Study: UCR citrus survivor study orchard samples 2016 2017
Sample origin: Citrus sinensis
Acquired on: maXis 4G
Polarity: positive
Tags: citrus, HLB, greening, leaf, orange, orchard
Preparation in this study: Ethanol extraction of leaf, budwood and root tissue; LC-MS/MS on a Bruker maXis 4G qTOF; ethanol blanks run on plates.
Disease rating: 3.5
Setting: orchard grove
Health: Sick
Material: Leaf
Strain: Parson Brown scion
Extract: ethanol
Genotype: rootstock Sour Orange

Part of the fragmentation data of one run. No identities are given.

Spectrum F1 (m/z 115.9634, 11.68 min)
```
(115.964 : 100)
(74.936 : 22)
(110.959 : 6)
(85.025 : 6)
(91.960 : 4)
(92.947 : 3)
```

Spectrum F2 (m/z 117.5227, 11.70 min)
```
(113.022 : 100)
(76.933 : 88)
(92.945 : 54)
```

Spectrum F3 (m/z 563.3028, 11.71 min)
```
(563.301 : 100)
(433.206 : 18)
(448.229 : 15)
(434.248 : 12)
(435.255 : 11)
(437.260 : 10)
(535.311 : 10)
(447.240 : 10)
(560.467 : 9)
(560.542 : 9)
(496.763 : 8)
(213.102 : 8)
(390.176 : 8)
(337.097 : 7)
```

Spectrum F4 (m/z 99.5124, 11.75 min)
```
(97.009 : 100)
(74.939 : 24)
(88.003 : 17)
(95.120 : 16)
(98.008 : 10)
(78.999 : 9)
```

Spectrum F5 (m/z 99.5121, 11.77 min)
```
(88.002 : 100)
(97.007 : 48)
(74.939 : 27)
(98.000 : 25)
(97.992 : 17)
```

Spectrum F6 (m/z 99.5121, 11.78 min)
```
(97.010 : 100)
(88.006 : 12)
(76.932 : 10)
```

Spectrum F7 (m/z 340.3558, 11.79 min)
```
(340.358 : 100)
(338.339 : 24)
(317.924 : 15)
(322.320 : 8)
(171.140 : 8)
(293.856 : 8)
(184.885 : 7)
(205.919 : 7)
(122.980 : 6)
(168.047 : 6)
(303.373 : 6)
(200.861 : 4)
(209.150 : 4)
```

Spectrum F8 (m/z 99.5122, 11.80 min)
```
(97.011 : 100)
(98.007 : 56)
(78.997 : 21)
(88.006 : 19)
(96.874 : 16)
```

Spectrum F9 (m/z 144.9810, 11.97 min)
```
(121.965 : 100)
(144.983 : 90)
(123.964 : 23)
(117.981 : 11)
(86.941 : 9)
(86.043 : 9)
(117.964 : 9)
(109.854 : 8)
(116.950 : 7)
(135.964 : 7)
(120.960 : 6)
(126.959 : 6)
(123.835 : 6)
```

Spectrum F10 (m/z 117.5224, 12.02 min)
```
(115.523 : 100)
(109.606 : 29)
(108.501 : 28)
```

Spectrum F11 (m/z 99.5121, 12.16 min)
```
(99.511 : 100)
(97.010 : 33)
(88.501 : 9)
(90.495 : 9)
(88.004 : 8)
(97.505 : 8)
```

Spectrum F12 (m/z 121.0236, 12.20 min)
```
(89.950 : 100)
```

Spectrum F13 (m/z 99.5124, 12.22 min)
```
(97.011 : 100)
(88.005 : 31)
(91.009 : 11)
(98.007 : 9)
(83.081 : 8)
```

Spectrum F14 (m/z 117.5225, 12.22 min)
```
(94.944 : 100)
```

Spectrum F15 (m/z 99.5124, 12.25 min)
```
(97.009 : 100)
(88.005 : 73)
(98.007 : 28)
(92.948 : 18)
```

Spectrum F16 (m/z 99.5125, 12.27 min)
```
(97.009 : 100)
(96.016 : 30)
(87.063 : 25)
(88.005 : 23)
(92.948 : 18)
(98.000 : 10)
```

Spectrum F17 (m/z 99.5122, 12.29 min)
```
(88.003 : 100)
(97.009 : 86)
(83.049 : 24)
(96.990 : 22)
```

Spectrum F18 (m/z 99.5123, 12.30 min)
```
(97.009 : 100)
(98.007 : 21)
(87.993 : 18)
(74.937 : 11)
```

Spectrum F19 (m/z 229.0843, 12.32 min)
```
(229.082 : 100)
(184.888 : 27)
(163.964 : 21)
(214.064 : 20)
(182.900 : 14)
(142.988 : 11)
(175.032 : 11)
(131.050 : 10)
(141.983 : 9)
(186.977 : 9)
(160.045 : 9)
(145.951 : 8)
(182.978 : 8)
(119.979 : 8)
```

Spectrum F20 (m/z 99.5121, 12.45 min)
```
(97.009 : 100)
(88.006 : 83)
(78.999 : 21)
(89.000 : 19)
(87.977 : 17)
(98.006 : 13)
```

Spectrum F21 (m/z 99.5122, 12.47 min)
```
(97.008 : 100)
(88.005 : 23)
(89.001 : 23)
(97.997 : 18)
(76.934 : 14)
(97.943 : 13)
```

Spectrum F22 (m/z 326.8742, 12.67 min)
```
(261.895 : 100)
(263.888 : 45)
(279.906 : 36)
(158.963 : 34)
(262.896 : 26)
(90.977 : 24)
(284.815 : 23)
(251.908 : 20)
(284.875 : 19)
(256.887 : 18)
(210.888 : 17)
(241.054 : 15)
(233.918 : 14)
(106.036 : 14)
```

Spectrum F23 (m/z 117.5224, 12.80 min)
```
(92.955 : 100)
(94.947 : 74)
(85.039 : 67)
(76.933 : 36)
```

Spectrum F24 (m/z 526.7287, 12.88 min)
```
(190.901 : 100)
(208.912 : 38)
(184.889 : 35)
(226.954 : 19)
(523.585 : 19)
(461.813 : 17)
(428.836 : 14)
(90.976 : 14)
(359.796 : 14)
(190.052 : 13)
(358.819 : 13)
(244.857 : 12)
(458.924 : 12)
(80.942 : 11)
```

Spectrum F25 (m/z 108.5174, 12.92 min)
```
(107.011 : 100)
(89.005 : 97)
(88.006 : 94)
(98.948 : 76)
(92.049 : 64)
```

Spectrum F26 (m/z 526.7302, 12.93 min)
```
(190.904 : 100)
(208.909 : 28)
(80.949 : 16)
(456.845 : 14)
(191.900 : 14)
(524.426 : 13)
(184.889 : 11)
(523.610 : 11)
(346.797 : 10)
(190.868 : 9)
(482.979 : 9)
(524.827 : 9)
(279.112 : 9)
(496.797 : 9)
```

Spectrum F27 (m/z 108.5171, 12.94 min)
```
(108.516 : 100)
(106.032 : 25)
(99.510 : 23)
```

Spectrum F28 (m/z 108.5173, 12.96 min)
```
(108.517 : 100)
(98.516 : 54)
(100.605 : 51)
(102.209 : 44)
(81.057 : 37)
```

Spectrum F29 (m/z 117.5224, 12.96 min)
```
(94.942 : 100)
(108.946 : 37)
```

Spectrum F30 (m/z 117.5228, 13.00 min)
```
(93.956 : 100)
(94.940 : 68)
```

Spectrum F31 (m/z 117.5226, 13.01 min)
```
(94.942 : 100)
(114.020 : 83)
```

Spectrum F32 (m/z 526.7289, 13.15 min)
```
(190.901 : 100)
(420.789 : 17)
(389.006 : 14)
(192.943 : 12)
(100.914 : 11)
(191.911 : 11)
(184.895 : 10)
(218.850 : 10)
(226.953 : 10)
(358.824 : 10)
(253.086 : 10)
(107.965 : 10)
(208.911 : 10)
(209.913 : 10)
```

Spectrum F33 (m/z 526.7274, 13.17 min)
```
(190.900 : 100)
(158.963 : 23)
(191.898 : 21)
(352.819 : 13)
(524.320 : 13)
(360.007 : 10)
(233.918 : 9)
(90.976 : 9)
(282.911 : 8)
(342.054 : 8)
(343.770 : 8)
(410.755 : 8)
(226.945 : 8)
(294.887 : 8)
```

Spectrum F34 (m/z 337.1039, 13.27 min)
```
(337.101 : 100)
(120.001 : 14)
(300.872 : 14)
(335.225 : 12)
(139.111 : 10)
(82.944 : 9)
(236.096 : 8)
(184.888 : 7)
(95.047 : 7)
(185.010 : 7)
(283.034 : 7)
(332.797 : 7)
(297.336 : 6)
(90.971 : 6)
```

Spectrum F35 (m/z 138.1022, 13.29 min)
```
(138.100 : 100)
(123.081 : 8)
(122.087 : 7)
(96.080 : 6)
(119.956 : 6)
(111.090 : 6)
(82.053 : 5)
(98.059 : 5)
(80.946 : 3)
(95.085 : 3)
```

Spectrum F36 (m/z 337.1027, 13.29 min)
```
(337.103 : 100)
(107.965 : 14)
(237.085 : 11)
(90.977 : 9)
(156.137 : 8)
(335.178 : 8)
(190.902 : 8)
(219.091 : 7)
(280.794 : 7)
(167.925 : 7)
(273.058 : 7)
(308.121 : 6)
(279.123 : 5)
(134.091 : 5)
```

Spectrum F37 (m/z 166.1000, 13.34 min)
```
(166.101 : 100)
(124.083 : 37)
(148.083 : 26)
(123.083 : 22)
(125.082 : 16)
(80.947 : 12)
(149.069 : 12)
(125.054 : 11)
(150.071 : 11)
(115.960 : 10)
(85.051 : 9)
```

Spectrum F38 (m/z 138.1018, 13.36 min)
```
(138.100 : 100)
(122.056 : 7)
(116.974 : 7)
(125.985 : 5)
```

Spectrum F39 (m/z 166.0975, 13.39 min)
```
(166.100 : 100)
(124.087 : 27)
(125.082 : 21)
(95.062 : 16)
(84.076 : 16)
(121.079 : 15)
(120.963 : 14)
(124.063 : 12)
(163.084 : 11)
(100.952 : 10)
(119.976 : 10)
(148.085 : 9)
(78.957 : 8)
(150.092 : 8)
```

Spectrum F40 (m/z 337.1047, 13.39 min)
```
(337.105 : 100)
(179.101 : 10)
(208.923 : 9)
(321.151 : 6)
(133.946 : 5)
(182.886 : 5)
(261.931 : 5)
(253.879 : 5)
(167.922 : 4)
(168.145 : 4)
(184.887 : 4)
(194.983 : 4)
(296.332 : 4)
(230.983 : 4)
```

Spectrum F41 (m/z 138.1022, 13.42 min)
```
(138.100 : 100)
(80.067 : 10)
(115.962 : 8)
(116.963 : 7)
(97.076 : 7)
(80.948 : 6)
```

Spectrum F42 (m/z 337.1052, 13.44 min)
```
(337.106 : 100)
(196.212 : 8)
(335.138 : 7)
(195.119 : 7)
(200.147 : 7)
(308.133 : 7)
(267.123 : 6)
(159.022 : 6)
(250.252 : 6)
(270.960 : 6)
(188.909 : 5)
(164.870 : 5)
(335.216 : 5)
(322.310 : 5)
```

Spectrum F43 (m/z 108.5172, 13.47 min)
```
(89.004 : 100)
```

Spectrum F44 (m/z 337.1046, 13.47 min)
```
(337.100 : 100)
(221.995 : 8)
(253.943 : 8)
(254.988 : 8)
(128.104 : 7)
(181.161 : 7)
(234.109 : 7)
(170.949 : 6)
(280.979 : 6)
(97.105 : 5)
(274.016 : 5)
```

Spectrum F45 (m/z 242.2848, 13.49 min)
```
(242.281 : 100)
(135.989 : 15)
(172.976 : 14)
(189.056 : 12)
(202.909 : 12)
(211.083 : 11)
(202.998 : 11)
(199.078 : 10)
(186.094 : 9)
(85.103 : 8)
(225.114 : 8)
(235.921 : 8)
(90.979 : 8)
(202.108 : 8)
```

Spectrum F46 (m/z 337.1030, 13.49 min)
```
(337.104 : 100)
(249.152 : 11)
(190.899 : 10)
(335.181 : 10)
(290.872 : 9)
(107.969 : 8)
(167.925 : 8)
(268.965 : 8)
(201.089 : 8)
(167.038 : 7)
(81.071 : 7)
(83.090 : 7)
(302.359 : 7)
(321.313 : 7)
```

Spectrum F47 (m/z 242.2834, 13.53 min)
```
(242.287 : 100)
(127.060 : 16)
(202.135 : 13)
(179.944 : 11)
(133.972 : 11)
(107.967 : 11)
(182.903 : 11)
(159.095 : 10)
(173.019 : 10)
(185.887 : 9)
(199.223 : 9)
(226.182 : 8)
(115.960 : 7)
(201.114 : 7)
```

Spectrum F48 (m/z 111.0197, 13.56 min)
```
(97.009 : 100)
(106.015 : 51)
(107.013 : 24)
(111.021 : 22)
(89.000 : 21)
(88.003 : 15)
(98.008 : 13)
(94.069 : 10)
(84.121 : 8)
(109.016 : 8)
(100.012 : 7)
(99.006 : 5)
(100.989 : 4)
```

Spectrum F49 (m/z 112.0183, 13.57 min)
```
(97.009 : 100)
(106.014 : 69)
(107.013 : 39)
(98.009 : 30)
(88.004 : 28)
(110.015 : 19)
(109.020 : 16)
(89.001 : 16)
(96.994 : 13)
(112.019 : 10)
(78.999 : 9)
(79.996 : 8)
(97.074 : 7)
(95.949 : 7)
```

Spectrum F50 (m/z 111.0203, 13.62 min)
```
(97.009 : 100)
(106.014 : 93)
(88.003 : 31)
(98.008 : 23)
(109.017 : 22)
(111.020 : 22)
(107.009 : 15)
(102.958 : 13)
(100.010 : 11)
(85.042 : 10)
(89.002 : 9)
(99.892 : 5)
(106.105 : 5)
(108.975 : 5)
```

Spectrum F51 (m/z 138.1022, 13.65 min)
```
(138.104 : 100)
(80.950 : 5)
```

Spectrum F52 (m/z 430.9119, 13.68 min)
```
(226.949 : 100)
(90.977 : 41)
(80.948 : 13)
(158.960 : 13)
(428.231 : 13)
(140.072 : 9)
(123.054 : 9)
(262.083 : 9)
(226.920 : 8)
(364.980 : 8)
(225.122 : 8)
(428.339 : 8)
(382.759 : 8)
(261.188 : 7)
```

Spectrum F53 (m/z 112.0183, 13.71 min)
```
(97.009 : 100)
(98.007 : 70)
(106.016 : 67)
(109.021 : 46)
(88.006 : 41)
(107.015 : 25)
(110.018 : 23)
(86.941 : 10)
(108.007 : 9)
(112.019 : 9)
(100.015 : 8)
(88.066 : 6)
```

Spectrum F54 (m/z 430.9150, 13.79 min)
```
(226.951 : 100)
(158.964 : 37)
(90.977 : 21)
(429.275 : 14)
(252.852 : 12)
(253.991 : 10)
(362.927 : 10)
(264.865 : 9)
(298.855 : 9)
(129.007 : 8)
(158.939 : 8)
(226.874 : 7)
(237.029 : 7)
(261.909 : 7)
```

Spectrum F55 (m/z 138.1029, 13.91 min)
```
(138.104 : 100)
(116.969 : 10)
(123.068 : 10)
(122.085 : 8)
```

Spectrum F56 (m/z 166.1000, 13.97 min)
```
(166.101 : 100)
(124.086 : 96)
(125.080 : 19)
(148.087 : 15)
(107.058 : 11)
(125.139 : 9)
(150.053 : 9)
(119.955 : 9)
(123.090 : 5)
```

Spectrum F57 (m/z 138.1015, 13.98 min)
```
(138.100 : 100)
(75.080 : 10)
(128.004 : 9)
(116.973 : 7)
(128.031 : 6)
```

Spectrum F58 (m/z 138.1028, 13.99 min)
```
(96.086 : 100)
(94.066 : 77)
(110.071 : 44)
(80.050 : 40)
```

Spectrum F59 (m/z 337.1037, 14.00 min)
```
(337.106 : 100)
(184.891 : 17)
(190.903 : 13)
(335.207 : 11)
(277.291 : 9)
(158.967 : 8)
(136.936 : 8)
(206.898 : 7)
(277.904 : 7)
(173.079 : 7)
(267.086 : 7)
(200.031 : 6)
(97.102 : 6)
(226.948 : 6)
```

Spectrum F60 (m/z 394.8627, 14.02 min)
```
(158.963 : 100)
(226.951 : 68)
(90.977 : 41)
(266.166 : 13)
(280.915 : 13)
(107.962 : 12)
(223.886 : 11)
(371.971 : 11)
(216.917 : 10)
(393.165 : 10)
(115.934 : 9)
(393.311 : 9)
(174.989 : 9)
(256.963 : 9)
```

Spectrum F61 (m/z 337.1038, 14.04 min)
```
(337.101 : 100)
(190.904 : 22)
(216.895 : 13)
(296.327 : 11)
(163.110 : 8)
(104.072 : 7)
(278.132 : 7)
(335.218 : 7)
(288.053 : 6)
(237.083 : 6)
(252.080 : 6)
(114.090 : 5)
(268.856 : 5)
(153.165 : 5)
```

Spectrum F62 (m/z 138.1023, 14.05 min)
```
(138.100 : 100)
(111.077 : 11)
(119.060 : 11)
(94.071 : 10)
(122.072 : 9)
(110.058 : 9)
(120.045 : 9)
```

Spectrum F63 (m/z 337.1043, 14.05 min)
```
(337.103 : 100)
(335.225 : 20)
(170.980 : 10)
(185.118 : 10)
(245.887 : 9)
(82.942 : 8)
(167.926 : 8)
(190.904 : 8)
(319.290 : 8)
(268.991 : 8)
(269.860 : 8)
(335.167 : 7)
(290.877 : 6)
(90.973 : 6)
```

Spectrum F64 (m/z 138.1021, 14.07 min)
```
(138.099 : 100)
(110.071 : 8)
(122.044 : 7)
(122.068 : 7)
(97.077 : 7)
(120.054 : 6)
```

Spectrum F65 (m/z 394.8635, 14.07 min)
```
(226.952 : 100)
(158.962 : 91)
(90.977 : 67)
(82.943 : 18)
(256.968 : 15)
(169.121 : 11)
(200.860 : 10)
(242.896 : 10)
(139.083 : 10)
(201.194 : 10)
(292.068 : 10)
(298.951 : 10)
(113.071 : 9)
(80.946 : 9)
```

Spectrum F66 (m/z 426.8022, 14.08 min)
```
(90.976 : 100)
(226.948 : 44)
(216.927 : 30)
(184.891 : 23)
(158.960 : 21)
(190.902 : 19)
(180.856 : 19)
(258.888 : 19)
(227.012 : 15)
(258.100 : 14)
(339.842 : 14)
(260.932 : 12)
(372.752 : 12)
(311.042 : 12)
```

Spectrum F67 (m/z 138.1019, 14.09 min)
```
(138.100 : 100)
(116.971 : 13)
(96.067 : 11)
(121.073 : 6)
```

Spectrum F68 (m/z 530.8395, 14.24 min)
```
(226.949 : 100)
(158.966 : 35)
(90.977 : 22)
(352.794 : 9)
(216.918 : 9)
(325.025 : 9)
(529.313 : 8)
(184.884 : 7)
(266.972 : 7)
(260.133 : 6)
(294.939 : 6)
(530.845 : 6)
(128.948 : 5)
(505.953 : 5)
```

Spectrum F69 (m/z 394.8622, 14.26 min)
```
(226.952 : 100)
(158.964 : 71)
(90.977 : 60)
(393.210 : 29)
(158.938 : 13)
(91.033 : 12)
(226.229 : 12)
(101.854 : 11)
(324.047 : 11)
(282.816 : 10)
(154.084 : 10)
(198.965 : 9)
(279.228 : 9)
(336.195 : 9)
```

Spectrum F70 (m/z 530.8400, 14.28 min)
```
(226.952 : 100)
(158.967 : 14)
(90.978 : 13)
(362.926 : 12)
(190.904 : 11)
(262.865 : 9)
(359.918 : 8)
(226.984 : 8)
(296.867 : 7)
(282.278 : 7)
(264.947 : 7)
(119.879 : 7)
(80.948 : 6)
(190.969 : 6)
```

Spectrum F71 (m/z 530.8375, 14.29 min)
```
(226.952 : 100)
(158.964 : 46)
(90.975 : 20)
(282.278 : 10)
(362.931 : 10)
(329.175 : 8)
(294.939 : 8)
(255.936 : 7)
(226.910 : 7)
(516.317 : 6)
(307.787 : 6)
(322.987 : 6)
(165.927 : 5)
(482.934 : 5)
```

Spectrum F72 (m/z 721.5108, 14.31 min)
```
(685.435 : 100)
(721.506 : 43)
(686.441 : 10)
(439.209 : 5)
(663.444 : 4)
(226.948 : 4)
(158.964 : 4)
(495.266 : 3)
(597.496 : 3)
(551.330 : 3)
(79.056 : 3)
(149.000 : 3)
(576.512 : 3)
(416.258 : 3)
```

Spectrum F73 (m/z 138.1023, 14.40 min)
```
(138.103 : 100)
(96.068 : 4)
```

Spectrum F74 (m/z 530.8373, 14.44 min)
```
(226.950 : 100)
(158.964 : 39)
(90.975 : 34)
(362.922 : 16)
(486.972 : 14)
(163.003 : 11)
(258.956 : 11)
(414.879 : 11)
(159.970 : 10)
(299.103 : 10)
(302.928 : 10)
(363.181 : 10)
(251.899 : 10)
(394.175 : 10)
```

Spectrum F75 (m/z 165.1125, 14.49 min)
```
(165.111 : 100)
(148.085 : 22)
(125.075 : 18)
(124.088 : 15)
(124.073 : 11)
(119.956 : 10)
(87.939 : 10)
(137.112 : 8)
(137.984 : 6)
(83.060 : 6)
(121.075 : 5)
```

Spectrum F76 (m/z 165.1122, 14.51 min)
```
(165.111 : 100)
(125.085 : 37)
(124.087 : 23)
(149.072 : 13)
(83.062 : 11)
(149.108 : 11)
(125.104 : 10)
(147.055 : 9)
(113.068 : 8)
(145.953 : 8)
(82.945 : 8)
(148.085 : 7)
(138.095 : 6)
```

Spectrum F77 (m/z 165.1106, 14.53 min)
```
(165.109 : 100)
(124.088 : 39)
(125.085 : 14)
(148.084 : 11)
(138.068 : 10)
(130.983 : 9)
(140.070 : 8)
(147.095 : 6)
(146.079 : 5)
(83.059 : 5)
(123.097 : 5)
(124.063 : 4)
(125.070 : 4)
(134.962 : 4)
```

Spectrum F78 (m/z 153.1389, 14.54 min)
```
(153.137 : 100)
(124.085 : 7)
(134.074 : 7)
(112.043 : 6)
(109.084 : 5)
(84.082 : 5)
(126.070 : 4)
(97.066 : 4)
(111.068 : 4)
(112.086 : 4)
(111.094 : 4)
```

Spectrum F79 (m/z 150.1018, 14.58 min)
```
(150.104 : 100)
(108.066 : 5)
(122.083 : 5)
(135.048 : 4)
(121.076 : 4)
(133.074 : 4)
(136.099 : 4)
(134.079 : 3)
(119.056 : 2)
```

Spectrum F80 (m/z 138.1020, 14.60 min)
```
(138.101 : 100)
(116.973 : 3)
(120.064 : 3)
(96.079 : 3)
(121.073 : 3)
(98.098 : 2)
(97.074 : 2)
(95.019 : 2)
(80.047 : 1)
```

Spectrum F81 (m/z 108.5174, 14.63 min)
```
(97.011 : 100)
(98.011 : 65)
(88.003 : 45)
(97.948 : 32)
```

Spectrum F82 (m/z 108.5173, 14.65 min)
```
(98.014 : 100)
(107.015 : 21)
(97.009 : 16)
(97.940 : 13)
(105.015 : 13)
(96.008 : 11)
(100.009 : 11)
(88.939 : 8)
(89.019 : 8)
(89.088 : 5)
```

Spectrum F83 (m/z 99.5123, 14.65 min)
```
(97.009 : 100)
(88.005 : 28)
(98.006 : 11)
(78.998 : 6)
(74.937 : 4)
(96.986 : 3)
(92.945 : 3)
(96.008 : 2)
(95.944 : 2)
(89.002 : 2)
```

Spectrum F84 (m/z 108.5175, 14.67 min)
```
(98.014 : 100)
(96.009 : 58)
(87.004 : 46)
(97.012 : 27)
(105.015 : 17)
(106.013 : 14)
(107.016 : 13)
(86.050 : 10)
(89.001 : 9)
(104.016 : 8)
(86.005 : 8)
(106.035 : 8)
(88.980 : 7)
(104.037 : 7)
```

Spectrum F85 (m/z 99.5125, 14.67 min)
```
(97.009 : 100)
(88.005 : 32)
(98.008 : 18)
(96.010 : 12)
(87.005 : 6)
(89.001 : 3)
(74.933 : 2)
(93.953 : 2)
(83.998 : 2)
(95.008 : 2)
(89.074 : 1)
```

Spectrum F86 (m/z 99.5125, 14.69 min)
```
(97.009 : 100)
(88.005 : 60)
(87.004 : 21)
(96.009 : 11)
(83.995 : 8)
(98.009 : 7)
(97.033 : 5)
(90.948 : 4)
(79.997 : 4)
(97.124 : 4)
(82.010 : 3)
```

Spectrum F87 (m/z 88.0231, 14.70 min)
```
(86.006 : 100)
(85.948 : 82)
```

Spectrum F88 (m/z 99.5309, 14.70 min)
```
(97.009 : 100)
(87.004 : 62)
(96.009 : 55)
(88.004 : 48)
(88.024 : 26)
(98.006 : 20)
(88.988 : 5)
(94.884 : 4)
(76.934 : 4)
(78.000 : 4)
(89.940 : 3)
```

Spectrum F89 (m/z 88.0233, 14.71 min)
```
(77.999 : 100)
(79.089 : 65)
```

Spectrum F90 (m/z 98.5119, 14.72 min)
```
(96.008 : 100)
(87.005 : 73)
(88.003 : 11)
(90.945 : 7)
(95.012 : 6)
(78.000 : 5)
(97.008 : 4)
(87.122 : 4)
(86.028 : 3)
(88.023 : 3)
(89.001 : 3)
(96.128 : 3)
(82.012 : 3)
(83.038 : 3)
```

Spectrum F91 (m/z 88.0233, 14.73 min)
```
(86.004 : 100)
(86.507 : 32)
```
